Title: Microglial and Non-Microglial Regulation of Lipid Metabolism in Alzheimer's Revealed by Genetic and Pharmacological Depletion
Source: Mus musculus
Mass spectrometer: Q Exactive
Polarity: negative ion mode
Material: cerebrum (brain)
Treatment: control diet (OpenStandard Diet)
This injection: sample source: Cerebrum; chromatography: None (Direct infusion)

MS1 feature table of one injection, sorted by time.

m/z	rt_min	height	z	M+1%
802.939	1.61	6.7e3	-	-
661.905	1.63	8.1e3	-	-
653.305	1.63	7.7e3	-	-
631.963	1.63	6.5e3	-	-
882.525	1.64	8.5e3	-	-
796.445	1.64	6.3e3	-	-
789.941	1.64	5.6e3	-	-
936.917	1.65	1.0e4	-	-
729.560	1.67	5.1e3	-	-
558.331	1.67	6.3e3	-	-
727.444	1.68	4.3e3	-	-
662.431	1.69	5.4e3	-	-
575.245	1.70	5.7e3	-	-
743.940	1.75	1.1e4	-	-
802.956	1.75	1.0e4	-	-
774.434	1.75	9.3e3	-	-
812.534	1.75	8.0e3	-	-
892.423	1.76	1.4e4	-	-
613.422	1.76	1.1e4	-	-
993.924	1.76	1.1e4	-	-
711.902	1.76	1.1e4	-	-
880.943	1.76	8.5e3	-	-
911.889	1.76	8.4e3	-	-
748.473	1.77	1.5e4	-	-
807.931	1.77	1.5e4	-	-
700.937	1.77	1.4e4	-	-
674.942	1.77	1.4e4	-	-
904.616	1.77	1.4e4	-	-
659.449	1.77	1.2e4	-	-
896.979	1.77	1.2e4	-	-
692.445	1.77	1.1e4	-	-
950.920	1.77	1.1e4	-	-
793.937	1.77	1.0e4	-	-
822.927	1.77	1.0e4	-	-
922.917	1.77	1.0e4	-	-
553.968	1.77	9.6e3	-	-
552.956	1.77	9.5e3	-	-
556.947	1.77	9.4e3	-	-
961.885	1.77	8.9e3	-	-
658.443	1.77	8.3e3	-	-
994.880	1.77	8.3e3	-	-
694.954	1.77	8.2e3	-	-
919.941	1.77	8.2e3	-	-
702.946	1.77	8.0e3	-	-
875.428	1.77	8.0e3	-	-
568.448	1.77	7.9e3	-	-
818.934	1.77	7.8e3	-	-
751.436	1.77	7.7e3	-	-
591.449	1.77	7.7e3	-	-
641.445	1.77	7.6e3	-	-
906.923	1.77	7.5e3	-	-
962.971	1.78	1.4e4	-	-
842.428	1.78	1.2e4	-	-
893.931	1.78	1.1e4	-	-
894.887	1.78	1.1e4	-	-
796.985	1.78	1.1e4	-	-
659.548	1.78	1.0e4	-	-
842.525	1.78	9.7e3	-	-
804.513	1.78	9.4e3	-	-
949.837	1.78	8.0e3	-	-
644.957	1.78	7.9e3	-	-
989.927	1.78	7.8e3	-	-
741.375	1.78	7.8e3	-	-
674.441	1.78	7.4e3	-	-
796.559	1.79	1.4e4	-	-
827.516	1.79	1.3e4	-	-
635.339	1.79	1.0e4	-	-
612.097	1.79	9.1e3	-	-
846.657	1.79	8.3e3	-	-
558.331	1.79	7.9e3	-	-
641.293	1.79	7.0e3	-	-
575.245	1.80	9.6e3	-	-
683.467	1.80	7.9e3	-	-
846.636	1.81	1.2e4	-	-
729.560	1.81	9.0e3	-	-
669.344	1.81	9.0e3	-	-
673.478	1.81	8.8e3	-	-
891.640	1.81	7.9e3	-	-
793.506	1.81	7.4e3	-	-
811.528	1.81	1.1e4	-	-
691.526	1.81	9.8e3	-	-
762.345	1.81	9.0e3	-	-
818.524	1.81	8.1e3	-	-
797.563	1.81	8.1e3	-	-
701.529	1.81	8.1e3	-	-
862.632	1.81	6.9e3	-	-
583.288	1.82	7.9e3	-	-
825.451	1.82	7.5e3	-	-
828.509	1.82	7.3e3	-	-
624.299	1.82	7.2e3	-	-
690.462	1.82	6.4e3	-	-
865.562	1.84	6.7e3	-	-
950.932	1.84	5.5e3	-	-
717.524	1.84	5.4e3	-	-
669.432	1.84	4.9e3	-	-
818.625	1.87	4.4e3	-	-
909.546	1.88	5.8e3	-	-
718.464	1.94	1.3e4	-	-
867.929	1.94	1.0e4	-	-
982.842	1.94	8.9e3	-	-
